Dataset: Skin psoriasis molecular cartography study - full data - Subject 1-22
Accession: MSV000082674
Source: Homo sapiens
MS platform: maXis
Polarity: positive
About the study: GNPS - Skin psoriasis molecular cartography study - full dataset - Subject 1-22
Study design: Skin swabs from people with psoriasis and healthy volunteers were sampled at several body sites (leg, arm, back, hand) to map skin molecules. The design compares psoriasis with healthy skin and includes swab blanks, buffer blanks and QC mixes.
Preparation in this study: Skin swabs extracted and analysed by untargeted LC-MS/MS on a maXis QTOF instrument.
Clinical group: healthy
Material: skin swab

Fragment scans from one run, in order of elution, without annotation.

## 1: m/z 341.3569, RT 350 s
strong (>30%): 296.2973
medium (5-30%): 297.2909 222.0458 307.2540 101.0610 294.1497 303.1396 297.1698
weak (<5%): 327.2827 255.9411

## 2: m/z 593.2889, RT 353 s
strong (>30%): 575.2733 576.2866
medium (5-30%): 559.2811 577.2856 398.1835 187.1114 383.1661 329.1120 223.0800 249.0919 593.2841 226.1024 225.0890 211.0795

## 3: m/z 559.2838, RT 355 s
strong (>30%): 559.2859
medium (5-30%): 220.0867 189.1225 261.1256 107.0495 395.2012 371.1643 187.1093 277.1227 158.0740 101.0567 212.0783 459.2690 284.0733

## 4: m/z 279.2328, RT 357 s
strong (>30%): 109.1056 165.0727 137.1278 191.0922 123.1193 175.1493 251.1377 214.9524 163.1528 159.1168
medium (5-30%): 217.0486

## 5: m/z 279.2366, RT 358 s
strong (>30%): 279.2339
medium (5-30%): 181.1616 249.0804 137.1342 179.1451 123.1248
weak (<5%): 181.1184

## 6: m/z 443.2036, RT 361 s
strong (>30%): 443.2081
medium (5-30%): 196.1402 195.1415 219.0883 335.2331 235.0997 281.1719 160.1263 131.0909 289.1664 275.1687 185.0557 365.1003 237.0878

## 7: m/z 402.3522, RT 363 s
strong (>30%): 283.2641
medium (5-30%): 284.2710
weak (<5%): 187.1662 251.1709

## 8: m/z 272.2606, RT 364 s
strong (>30%): 272.2583
medium (5-30%): 255.2338 109.0986 254.2418
weak (<5%): 230.1439

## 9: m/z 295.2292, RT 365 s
strong (>30%): 277.2200
medium (5-30%): 151.1144 91.0555 95.0831 162.1338 93.0729 179.1379 276.1818 149.1259 135.1193 133.1062 278.1985 259.2074 81.0679

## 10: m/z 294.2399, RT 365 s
strong (>30%): 294.2387
medium (5-30%): 277.2193 179.1456 105.0680
weak (<5%): 99.0798 278.2267 135.1181 95.0936 220.1309 260.2116 125.1308 252.1981 292.2380 235.1744

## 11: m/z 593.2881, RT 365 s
strong (>30%): 575.2770 593.2875 576.2795 577.1352 311.1246
medium (5-30%): 239.0715 295.1320 223.0746 578.1496 279.1382 399.1877 224.0852 401.1741 283.1347

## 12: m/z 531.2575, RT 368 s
strong (>30%): 531.2546
medium (5-30%): 207.1068 238.9612 411.3206 227.0489 265.1981 529.3115 91.0551 279.1361 487.2344 134.0695 415.2866 451.3542 529.3378

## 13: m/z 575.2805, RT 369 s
strong (>30%): 575.2825
medium (5-30%): 239.0692 455.3347 295.1327 225.0913 133.0641 293.1178
weak (<5%): 223.0830 263.1423 184.0779 410.1825 385.0937 277.1238 517.2486

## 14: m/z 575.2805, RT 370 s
strong (>30%): 575.2824
medium (5-30%): 455.3333 295.1357 277.1226
weak (<5%): 261.0970 239.0642 495.3207 220.0886 253.0836 231.0898 227.1276 249.1361 263.1450 558.2595

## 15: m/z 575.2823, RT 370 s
strong (>30%): 575.2825
medium (5-30%): 239.0725 455.3356 279.1358 295.1357 384.1655 383.1551 223.0724 232.0902 248.1157 277.1204 453.2210 143.0683
weak (<5%): 237.0968

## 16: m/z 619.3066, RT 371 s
strong (>30%): 619.3097
medium (5-30%): 499.3585 540.0035 393.9712 331.9544
weak (<5%): 617.2783 227.9271 248.9187 616.2656 558.0229 477.9803 289.9445 500.3653 475.9989

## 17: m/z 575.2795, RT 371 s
strong (>30%): 575.2824
medium (5-30%): 495.4024 239.0763 456.3344 261.1360 409.1593 295.1272 89.0614 221.0919
weak (<5%): 187.1121 262.1417 236.0793 390.2036 199.0779

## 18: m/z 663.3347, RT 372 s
strong (>30%): 663.3350
medium (5-30%): 543.3843
weak (<5%): 239.0808 544.3856 455.3545 457.3505 133.0917 562.4088 559.3629 561.4264 256.0162 470.3464 204.1045 221.1311

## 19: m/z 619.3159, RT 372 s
strong (>30%): 619.3113
medium (5-30%): 499.3581 227.9275 540.0052 289.9445 475.9856 413.9799 245.9354 287.9441 332.9449 351.9634 331.9552
weak (<5%): 477.9935 288.9314

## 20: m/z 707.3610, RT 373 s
strong (>30%): 707.3597
medium (5-30%): 587.4107 588.4403 705.3740 628.4110 353.2129
weak (<5%): 691.4075 293.1019 607.4573 269.1894 649.8884 123.0814 245.1416 370.1976

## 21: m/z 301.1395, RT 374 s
strong (>30%): 178.9929 189.1741 283.2051 246.2267 248.2041 188.9436

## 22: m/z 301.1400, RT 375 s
strong (>30%): 301.1436
medium (5-30%): 132.0950 263.2308 277.0570 285.0993 283.3023

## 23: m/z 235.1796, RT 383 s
strong (>30%): 235.1830
medium (5-30%): 86.0948 188.1457
weak (<5%): 193.9866

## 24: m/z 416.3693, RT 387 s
strong (>30%): 416.3721
medium (5-30%): 311.2978 132.1001 317.2436 176.1097 181.1241 248.2451 136.0882 125.0949 172.9442
weak (<5%): 259.1934 312.2817 370.1465

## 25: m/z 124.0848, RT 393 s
strong (>30%): 124.0870
medium (5-30%): 124.0379
weak (<5%): 123.0913

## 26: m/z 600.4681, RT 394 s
strong (>30%): 600.4733 583.4464
medium (5-30%): 133.0890 177.1102 221.1508 584.4662 133.0635 159.1214 268.1277 225.0794 293.1700 111.1121 173.0972 350.1287

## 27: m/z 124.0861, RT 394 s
strong (>30%): 124.0865
medium (5-30%): 124.0341
weak (<5%): 124.1144

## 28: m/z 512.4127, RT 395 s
strong (>30%): 512.4080 495.3889 496.3915
medium (5-30%): 497.4029 229.1052 480.2117 327.1997 89.0614 133.0871 163.1059 365.2504 310.1680 381.1786 127.0713

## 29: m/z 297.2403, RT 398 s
strong (>30%): 297.2380
medium (5-30%): 243.1048 95.0507 173.1336 183.1338
weak (<5%): 216.0559

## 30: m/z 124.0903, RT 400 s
strong (>30%): 124.0869
medium (5-30%): 124.0397

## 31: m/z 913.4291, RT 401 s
strong (>30%): 913.4239
weak (<5%): 909.4703 910.4805 838.4155 875.4334 911.4166 465.4937 109.0650 259.1501 909.5715 874.4132 376.2116 648.3094 260.1226

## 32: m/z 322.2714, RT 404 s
strong (>30%): 322.2703
medium (5-30%): 204.0904 281.2256 95.0823 233.1896

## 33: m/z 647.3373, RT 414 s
strong (>30%): 647.3409
medium (5-30%): 527.3947 528.3863
weak (<5%): 439.3265 335.1826 219.1096 172.1078 175.1518 239.1014 567.4553 644.0093 287.1486 543.3737 441.2514

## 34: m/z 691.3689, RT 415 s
strong (>30%): 691.3672
medium (5-30%): 571.4172
weak (<5%): 572.4193 309.1259 249.1422 689.4251 587.4429 611.4869 319.2026 189.1139 164.9230 339.2993 137.0919 227.1467

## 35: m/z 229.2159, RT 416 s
strong (>30%): 229.2132
medium (5-30%): 163.1497 135.1187 118.0866 173.1507

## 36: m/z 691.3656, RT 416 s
strong (>30%): 691.3677
medium (5-30%): 571.4194 611.4745 572.4213
weak (<5%): 99.1206 198.1387 178.0955 191.1767 333.2491 177.1272 636.4754 527.4038 633.3509 275.1987

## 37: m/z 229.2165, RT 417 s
strong (>30%): 145.1227 123.1182 189.1075 187.1062

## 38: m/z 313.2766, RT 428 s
strong (>30%): 238.1179 284.0453 295.1495 299.0746 276.2651
medium (5-30%): 299.0518

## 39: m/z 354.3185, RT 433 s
strong (>30%): 331.3063 354.3170 313.2894
medium (5-30%): 332.3064 349.3091 111.1163 153.1652 136.0786 311.2888 98.0481 333.3069 147.0805 281.2456 351.3057

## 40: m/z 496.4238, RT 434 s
strong (>30%): 479.3913 481.4059
medium (5-30%): 480.3936 494.3327 268.1255 250.1152 466.3432 461.3708 380.2907 176.0958 125.0595 368.2824 290.1490 189.1646

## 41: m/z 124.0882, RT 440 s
strong (>30%): 124.0873
medium (5-30%): 114.9520

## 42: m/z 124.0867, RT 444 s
strong (>30%): 124.0871
medium (5-30%): 124.0377 123.0885

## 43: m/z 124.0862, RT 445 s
strong (>30%): 124.0863
medium (5-30%): 124.0376
weak (<5%): 123.0923

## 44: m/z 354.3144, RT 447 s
strong (>30%): 331.3023 332.3070
medium (5-30%): 313.2935 131.0903 147.0866 99.0625 333.3048 111.0598 113.0833 108.0499 145.1069 132.0914 87.0509 198.1212

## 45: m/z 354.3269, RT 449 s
strong (>30%): 331.3018 332.3053
medium (5-30%): 313.2891 349.3145 131.0871 314.2944 333.3029
weak (<5%): 75.0243 284.9072 95.0154 97.1007 315.2866 147.0822 125.1323

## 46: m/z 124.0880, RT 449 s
strong (>30%): 124.0877
medium (5-30%): 123.0911 124.0378

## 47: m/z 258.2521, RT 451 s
strong (>30%): 258.2542 103.0772 125.0735 220.2086
medium (5-30%): 153.1626 237.2203 177.1234 241.1827 109.0998 256.1191 110.1014 95.0814 139.1101 201.1787

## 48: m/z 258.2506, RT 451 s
strong (>30%): 258.2504
medium (5-30%): 97.1015 100.9521 83.0854 85.0988 109.1028 150.1379 103.0720 117.0896 125.0992 89.0607 107.0882 181.1486 187.1669

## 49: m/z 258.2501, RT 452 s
strong (>30%): 258.2521 103.0779 239.2459 99.0825 97.0661
medium (5-30%): 135.1195 163.1504 201.1823 199.1708 213.1837 131.1054 109.0971

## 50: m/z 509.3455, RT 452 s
strong (>30%): 509.3434
medium (5-30%): 493.4013 507.3674 129.0508 507.3302 262.1574 203.1533 177.1182 269.2300 471.3774 175.1309 284.1773 293.1334 317.1065

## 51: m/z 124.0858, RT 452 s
strong (>30%): 124.0867
medium (5-30%): 124.0374
weak (<5%): 123.1179

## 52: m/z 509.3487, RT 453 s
strong (>30%): 509.3498
medium (5-30%): 507.3305 493.4102 93.0715
weak (<5%): 323.2758 175.1194 133.0857 492.2991 349.2423 231.1384 177.1135 209.1513 493.4471 195.1016

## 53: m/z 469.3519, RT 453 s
strong (>30%): 469.3498 175.1537 450.3965 203.1805 131.0852 139.0723
medium (5-30%): 213.1126 450.9751 175.0912 181.0809 441.3304 465.2664 467.1948 449.3855

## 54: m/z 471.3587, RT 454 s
strong (>30%): 471.3626
medium (5-30%): 469.3600 245.0236 117.0915
weak (<5%): 127.1197 238.1929 167.0249 165.1263 214.1144 233.2310 113.0584 395.3199 393.3426 213.1714

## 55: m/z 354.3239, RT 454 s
strong (>30%): 354.3188 331.3021 332.3054
medium (5-30%): 117.0728 313.2938 99.0641 131.0969 335.2974 295.2843 349.3063 167.1053
weak (<5%): 211.0927 115.0606 254.1445

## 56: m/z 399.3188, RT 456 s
strong (>30%): 125.0609 143.0714 239.2376 217.1972 131.0709
medium (5-30%): 309.2682 228.2727 287.1283 212.1563 304.2342 180.1018 374.1992 397.1606 379.1692

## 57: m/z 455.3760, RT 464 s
strong (>30%): 455.3709
medium (5-30%): 97.0998 313.2749 437.2642 273.1518 201.1070 233.1664 159.1203 153.0893 414.3726 243.1198 413.2603 439.3339 189.1302

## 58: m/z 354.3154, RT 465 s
strong (>30%): 331.3050 354.3193
medium (5-30%): 332.3034 313.2965 349.3120 117.0722 295.2798 257.1023 99.0519 265.2484
weak (<5%): 118.0799 314.2958 254.1452 96.9963

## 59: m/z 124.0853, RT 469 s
strong (>30%): 124.0868
medium (5-30%): 124.0374
weak (<5%): 123.0925

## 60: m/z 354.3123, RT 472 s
strong (>30%): 331.3042 354.3168
medium (5-30%): 333.2982 332.3051 131.0885 313.2922 314.2902 149.0955 349.3121 77.0040 147.0811 95.0159 216.0832 337.2984
